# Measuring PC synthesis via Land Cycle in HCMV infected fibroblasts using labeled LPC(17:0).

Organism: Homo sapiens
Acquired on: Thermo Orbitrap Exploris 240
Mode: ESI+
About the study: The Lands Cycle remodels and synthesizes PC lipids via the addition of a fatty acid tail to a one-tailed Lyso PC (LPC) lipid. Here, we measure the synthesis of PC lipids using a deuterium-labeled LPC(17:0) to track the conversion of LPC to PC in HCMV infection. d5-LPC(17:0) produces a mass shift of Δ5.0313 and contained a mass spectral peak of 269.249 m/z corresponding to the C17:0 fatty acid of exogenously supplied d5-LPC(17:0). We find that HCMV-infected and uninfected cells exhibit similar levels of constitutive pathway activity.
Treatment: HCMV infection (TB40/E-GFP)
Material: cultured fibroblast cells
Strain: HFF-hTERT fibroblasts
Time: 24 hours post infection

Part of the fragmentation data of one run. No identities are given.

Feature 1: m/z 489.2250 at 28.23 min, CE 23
<peak_mz>58.976 67.050 149.956 194.774 202.078 418.991 442.222 489.224</peak_mz>
<h>78 87 77 83 444 98 83 999</h>

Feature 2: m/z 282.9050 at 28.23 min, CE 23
<peak_mz>58.918 87.888 131.026 202.078 203.082 204.971 251.218 251.271</peak_mz>
<h>164 130 129 999 136 129 146 142</h>

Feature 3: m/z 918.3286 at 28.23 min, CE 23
<peak_mz>202.077 265.319 326.393 347.323 368.451 407.111</peak_mz>
<h>999 198 224 208 182 210</h>

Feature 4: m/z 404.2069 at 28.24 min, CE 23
<peak_mz>55.046 63.050 69.046 88.978 202.078 205.156 241.200 250.085 273.694 350.132 366.424</peak_mz>
<h>154 154 148 167 999 150 141 139 131 144 135</h>

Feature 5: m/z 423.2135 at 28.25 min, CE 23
<peak_mz>54.002 197.852 202.078 423.214</peak_mz>
<h>101 100 565 999</h>

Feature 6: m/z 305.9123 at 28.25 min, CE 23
<peak_mz>88.978 92.112 93.970 129.002 202.078 215.811 220.746</peak_mz>
<h>255 188 177 214 999 200 207</h>

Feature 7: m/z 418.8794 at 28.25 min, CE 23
<peak_mz>65.066 90.967 96.889 131.999 201.125 202.078 261.738 330.227</peak_mz>
<h>201 221 188 218 233 999 227 225</h>

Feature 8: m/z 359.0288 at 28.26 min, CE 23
<peak_mz>61.930 161.029 202.078 231.259 239.125 249.925 322.947 355.741</peak_mz>
<h>261 264 999 252 218 238 235 223</h>

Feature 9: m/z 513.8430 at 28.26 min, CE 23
<peak_mz>58.395 125.095 137.305 138.685 202.078 213.404 216.599 225.675 243.587</peak_mz>
<h>134 152 142 154 999 138 154 148 140</h>

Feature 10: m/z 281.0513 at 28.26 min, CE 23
<peak_mz>57.998 87.032 112.943 157.870 202.078 204.918 281.051</peak_mz>
<h>180 148 163 163 999 140 446</h>

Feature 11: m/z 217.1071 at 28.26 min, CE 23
<peak_mz>79.058 122.986 155.070 202.077 217.107</peak_mz>
<h>146 165 281 707 999</h>

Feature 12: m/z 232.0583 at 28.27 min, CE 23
<peak_mz>59.938 70.986 137.867 192.158 202.077 232.058</peak_mz>
<h>169 174 214 186 999 871</h>

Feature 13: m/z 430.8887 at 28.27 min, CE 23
<peak_mz>73.875 97.135 118.151 191.825 202.078 359.028 361.026</peak_mz>
<h>209 174 184 176 999 247 766</h>

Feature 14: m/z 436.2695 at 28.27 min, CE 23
<peak_mz>58.935 128.073 157.885 202.077 211.217 405.482</peak_mz>
<h>153 174 151 999 199 188</h>

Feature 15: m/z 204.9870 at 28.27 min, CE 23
<peak_mz>88.978 91.021 123.138 202.078 203.083 204.987</peak_mz>
<h>172 83 84 496 91 999</h>

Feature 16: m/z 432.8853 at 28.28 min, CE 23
<peak_mz>63.966 142.900 150.879 165.833 202.078 203.083 287.320</peak_mz>
<h>212 218 192 218 999 282 213</h>

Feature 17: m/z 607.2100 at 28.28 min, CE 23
<peak_mz>88.978 202.077 203.081 232.077 391.367</peak_mz>
<h>235 999 247 237 187</h>

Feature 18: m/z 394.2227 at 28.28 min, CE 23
<peak_mz>72.056 88.978 180.219 202.078 203.083 318.113 346.898 388.234</peak_mz>
<h>271 282 269 999 306 267 244 299</h>

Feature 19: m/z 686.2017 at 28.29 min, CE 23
<peak_mz>88.978 107.967 202.078 302.061 345.336 355.070 356.071 357.443 359.029 360.029 361.025 362.026 429.092 430.090 431.086 432.087</peak_mz>
<h>172 170 546 130 130 206 322 148 287 201 148 136 246 629 505 999</h>

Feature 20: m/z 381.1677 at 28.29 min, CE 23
<peak_mz>86.015 88.978 202.078 381.167</peak_mz>
<h>52 68 269 999</h>

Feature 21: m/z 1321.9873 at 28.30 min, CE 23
<peak_mz>202.078 223.143 300.894 403.426 425.213 517.163 970.253 1028.602 1192.416 1321.986</peak_mz>
<h>999 145 169 170 173 160 184 188 182 643</h>

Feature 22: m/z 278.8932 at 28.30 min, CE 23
<peak_mz>80.948 93.023 202.078</peak_mz>
<h>286 221 999</h>

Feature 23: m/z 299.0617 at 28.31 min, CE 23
<peak_mz>64.905 76.882 182.230 199.785 199.801 202.078 276.745 299.062</peak_mz>
<h>181 154 185 152 163 999 179 299</h>

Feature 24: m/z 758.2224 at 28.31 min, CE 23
<peak_mz>80.948 107.967 149.045 167.056 202.078 221.085 225.043 239.095 281.051 295.104 299.061 341.018 355.070 359.029 415.036 429.088 503.107 758.218</peak_mz>
<h>44 48 101 100 158 153 75 195 419 81 999 98 403 374 424 597 528 53</h>

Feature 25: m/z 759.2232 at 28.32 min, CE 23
<peak_mz>149.045 202.078 221.085 239.095 281.051 282.052 299.061 300.062 355.069 356.072 359.029 360.029 415.037 416.038 429.088 430.088 503.107 504.109</peak_mz>
<h>280 278 164 202 369 175 999 546 196 286 343 274 345 373 508 726 324 573</h>

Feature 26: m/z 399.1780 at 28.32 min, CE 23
<peak_mz>80.101 167.963 192.183 202.078 203.081 234.107 308.328 399.177</peak_mz>
<h>19 19 21 106 25 19 22 999</h>

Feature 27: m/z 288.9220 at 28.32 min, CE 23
<peak_mz>57.026 80.031 90.977 100.073 202.077 203.082 220.935</peak_mz>
<h>178 186 643 167 999 216 683</h>

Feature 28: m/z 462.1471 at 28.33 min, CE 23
<peak_mz>59.053 95.087 202.078 278.175 313.175</peak_mz>
<h>225 188 999 174 175</h>

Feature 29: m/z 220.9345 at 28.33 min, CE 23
<peak_mz>90.977 146.881 202.077</peak_mz>
<h>612 162 999</h>

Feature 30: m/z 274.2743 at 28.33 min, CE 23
<peak_mz>52.790 58.151 71.968 74.207 89.764 93.796 118.292 137.413 142.228 151.470 202.077 274.274</peak_mz>
<h>110 114 125 131 96 121 103 125 107 103 668 999</h>

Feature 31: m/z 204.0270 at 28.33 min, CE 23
<peak_mz>156.084 202.078 204.027</peak_mz>
<h>96 401 999</h>

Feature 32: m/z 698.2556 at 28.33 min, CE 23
<peak_mz>99.089 112.846 131.949 177.896 202.078 239.095 295.103 299.062 314.681 345.217 369.121</peak_mz>
<h>309 241 267 281 999 719 698 329 280 286 773</h>

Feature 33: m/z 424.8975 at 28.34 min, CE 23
<peak_mz>71.970 97.100 105.136 202.078 203.085</peak_mz>
<h>188 178 169 999 190</h>

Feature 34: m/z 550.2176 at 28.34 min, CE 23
<peak_mz>128.831 159.994 202.078 389.718</peak_mz>
<h>329 349 999 320</h>

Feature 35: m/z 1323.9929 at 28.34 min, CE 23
<peak_mz>163.192 191.768 202.078 412.025 601.467 1106.760</peak_mz>
<h>182 183 999 196 159 189</h>

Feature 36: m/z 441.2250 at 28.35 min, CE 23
<peak_mz>57.009 99.118 159.121 202.077 208.232 213.760 375.252 441.224</peak_mz>
<h>47 49 45 212 45 49 47 999</h>

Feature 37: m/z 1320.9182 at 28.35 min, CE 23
<peak_mz>188.166 202.078 283.775 390.893 504.038 858.929 1053.330</peak_mz>
<h>291 999 265 267 294 376 314</h>

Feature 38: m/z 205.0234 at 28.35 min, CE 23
<peak_mz>87.043 88.978 103.896 202.077 205.023</peak_mz>
<h>77 180 79 374 999</h>

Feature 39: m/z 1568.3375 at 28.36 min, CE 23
<peak_mz>202.078 257.522 306.909 422.374 627.487 818.020 894.861 969.201 969.950 1050.290 1465.704</peak_mz>
<h>999 214 266 234 229 257 257 260 245 249 311</h>

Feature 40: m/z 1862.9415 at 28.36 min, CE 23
<peak_mz>202.078 203.081 246.003 251.369 267.071 613.661 1251.352 1310.377</peak_mz>
<h>999 328 337 280 319 315 305 394</h>

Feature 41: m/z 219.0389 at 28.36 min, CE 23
<peak_mz>49.068 95.950 190.058 202.078 219.038</peak_mz>
<h>140 136 146 761 999</h>

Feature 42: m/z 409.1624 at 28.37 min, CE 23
<peak_mz>70.063 78.880 83.090 138.181 187.165 202.077 207.894 294.017 328.338 409.162</peak_mz>
<h>185 185 206 214 221 999 207 207 202 908</h>

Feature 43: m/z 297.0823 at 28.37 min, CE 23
<peak_mz>94.054 106.072 112.041 202.078</peak_mz>
<h>220 228 218 999</h>

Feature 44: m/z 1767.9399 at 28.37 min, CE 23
<peak_mz>175.095 175.636 202.078 202.423 219.175 242.309 317.083 505.460 843.130 980.709</peak_mz>
<h>302 375 999 273 308 277 286 318 297 356</h>

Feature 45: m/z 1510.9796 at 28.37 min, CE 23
<peak_mz>150.556 156.169 173.184 202.078 215.689 277.150 493.876 598.347 736.571 938.181</peak_mz>
<h>181 190 182 999 192 181 226 249 218 203</h>

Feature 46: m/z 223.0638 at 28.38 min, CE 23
<peak_mz>87.067 113.114 202.078 214.179 223.064</peak_mz>
<h>126 131 752 123 999</h>

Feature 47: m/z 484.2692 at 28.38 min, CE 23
<peak_mz>54.032 70.060 92.018 202.078</peak_mz>
<h>220 205 192 999</h>

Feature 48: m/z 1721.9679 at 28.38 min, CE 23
<peak_mz>167.155 175.012 191.769 202.078 217.747 220.824 545.783 644.429 1368.321 1416.380 1721.973</peak_mz>
<h>264 210 210 999 220 228 244 264 273 233 356</h>

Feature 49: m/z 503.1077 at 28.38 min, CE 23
<peak_mz>73.062 87.087 131.130 149.045 167.056 202.078 278.290 281.051 299.062 415.037</peak_mz>
<h>205 166 169 356 317 632 184 261 999 476</h>

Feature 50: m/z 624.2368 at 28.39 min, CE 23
<peak_mz>130.087 145.039 202.078 221.085 239.095</peak_mz>
<h>379 398 999 703 509</h>

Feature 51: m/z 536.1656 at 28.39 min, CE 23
<peak_mz>136.996 142.932 202.078 228.937 281.052 299.061 341.777 415.038 503.107</peak_mz>
<h>265 248 761 219 402 999 236 687 740</h>

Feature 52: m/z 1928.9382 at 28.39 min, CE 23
<peak_mz>161.204 201.714 202.078 213.169 245.049 269.237 363.033 435.051 821.056 922.744 1363.170 1875.411</peak_mz>
<h>196 196 999 276 207 218 191 197 231 243 234 213</h>

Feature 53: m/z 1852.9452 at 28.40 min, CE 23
<peak_mz>202.078 203.082 223.257 272.006 306.963 324.465 423.786 479.332 540.904 767.206</peak_mz>
<h>999 220 196 235 221 229 228 253 224 231</h>

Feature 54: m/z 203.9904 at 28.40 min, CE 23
<peak_mz>69.028 88.978 162.122 202.078 203.990</peak_mz>
<h>123 173 119 476 999</h>

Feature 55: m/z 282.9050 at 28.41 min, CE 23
<peak_mz>51.031 122.158 131.165 202.078 202.854</peak_mz>
<h>245 229 231 999 243</h>

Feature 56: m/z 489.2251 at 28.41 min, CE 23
<peak_mz>66.984 77.896 117.856 202.078 214.089 251.057 276.870 359.917 381.731 489.225</peak_mz>
<h>73 71 70 409 67 79 68 66 76 999</h>

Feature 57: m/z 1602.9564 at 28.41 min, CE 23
<peak_mz>202.078 316.441 438.538 716.444 868.132</peak_mz>
<h>999 344 334 301 290</h>

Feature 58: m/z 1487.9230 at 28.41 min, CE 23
<peak_mz>202.078 307.793 428.089 475.021 489.500 591.352 1131.602 1227.897 1405.442</peak_mz>
<h>999 310 297 271 320 272 287 284 413</h>

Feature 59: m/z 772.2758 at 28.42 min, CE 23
<peak_mz>125.029 158.008 202.078 292.784 295.104 312.334 369.123 477.115 630.384</peak_mz>
<h>251 217 999 223 329 233 376 240 269</h>

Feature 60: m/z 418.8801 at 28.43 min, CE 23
<peak_mz>51.685 67.330 70.581 79.442 95.638 105.493 135.269 142.958 172.463 202.077 235.909</peak_mz>
<h>238 191 227 225 226 191 207 196 225 999 199</h>

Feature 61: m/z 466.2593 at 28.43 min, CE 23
<peak_mz>58.426 60.285 73.846 76.402 124.763 133.416 150.479 166.248 187.257 202.078 203.085 232.016 310.592</peak_mz>
<h>187 190 176 229 186 222 186 179 200 999 244 181 188</h>

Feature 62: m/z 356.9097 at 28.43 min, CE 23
<peak_mz>55.948 63.965 111.071 156.146 161.137 202.078 203.978 205.058 258.222 267.814</peak_mz>
<h>306 249 266 253 237 999 250 219 217 222</h>

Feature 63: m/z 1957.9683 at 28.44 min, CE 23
<peak_mz>161.700 202.078 207.533 379.247 773.150 995.019 1217.834 1264.367 1411.749</peak_mz>
<h>211 999 223 213 211 218 246 224 235</h>

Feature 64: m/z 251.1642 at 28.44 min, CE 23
<peak_mz>74.099 135.080 202.078 203.083 251.164</peak_mz>
<h>162 279 999 157 416</h>

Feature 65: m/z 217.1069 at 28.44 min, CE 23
<peak_mz>67.970 129.971 155.071 202.078 217.109</peak_mz>
<h>178 166 350 808 999</h>

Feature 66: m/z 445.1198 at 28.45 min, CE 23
<peak_mz>52.968 58.995 149.819 202.078 243.088 252.987 300.923 353.221 359.029 380.944 425.667</peak_mz>
<h>196 186 183 999 193 191 207 255 433 194 191</h>

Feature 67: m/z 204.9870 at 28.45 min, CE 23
<peak_mz>88.978 153.060 202.077 204.987</peak_mz>
<h>105 83 452 999</h>

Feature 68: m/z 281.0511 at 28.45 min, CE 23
<peak_mz>61.919 78.892 126.128 198.791 202.078 281.051</peak_mz>
<h>308 276 297 261 999 558</h>

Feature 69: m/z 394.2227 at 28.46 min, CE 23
<peak_mz>51.962 88.944 103.028 142.118 174.045 202.078 210.961 390.871</peak_mz>
<h>179 219 186 180 185 999 233 194</h>

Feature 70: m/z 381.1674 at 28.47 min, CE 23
<peak_mz>69.900 202.078 316.854 376.385 381.167</peak_mz>
<h>61 280 60 71 999</h>

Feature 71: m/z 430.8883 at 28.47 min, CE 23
<peak_mz>60.963 143.853 150.862 153.824 202.078 360.030 361.027</peak_mz>
<h>217 214 188 206 999 209 317</h>

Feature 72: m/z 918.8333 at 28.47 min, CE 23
<peak_mz>202.077 257.436 778.181 802.193</peak_mz>
<h>999 234 201 237</h>

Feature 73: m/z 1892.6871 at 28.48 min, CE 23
<peak_mz>154.501 155.344 162.482 174.280 176.002 202.078 203.082 243.183 322.179 332.835 547.471 650.982 655.893 964.832 1794.716</peak_mz>
<h>153 155 167 168 160 999 213 177 187 185 181 172 170 218 192</h>

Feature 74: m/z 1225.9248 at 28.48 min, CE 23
<peak_mz>375.924 507.907 508.570 708.124 1125.973</peak_mz>
<h>853 903 884 883 999</h>
